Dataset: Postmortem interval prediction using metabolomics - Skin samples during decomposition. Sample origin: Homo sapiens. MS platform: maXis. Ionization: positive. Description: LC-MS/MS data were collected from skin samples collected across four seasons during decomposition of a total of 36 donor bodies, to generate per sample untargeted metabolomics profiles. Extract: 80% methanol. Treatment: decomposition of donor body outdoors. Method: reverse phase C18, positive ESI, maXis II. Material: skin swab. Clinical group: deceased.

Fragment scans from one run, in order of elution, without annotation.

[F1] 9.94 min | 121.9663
121.965 (100), 113.954 (12), 115.973 (10)

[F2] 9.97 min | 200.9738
177.984 (100), 176.969 (45), 158.960 (37), 178.973 (31), 195.994 (30), 159.969 (24), 116.973 (20), 132.968 (19), 160.950 (18), 114.973 (16)

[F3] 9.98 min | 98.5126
87.004 (100), 86.001 (64), 96.008 (30), 77.990 (28), 97.009 (25)

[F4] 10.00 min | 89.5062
87.005 (100), 88.003 (16), 83.001 (8), 87.909 (5)
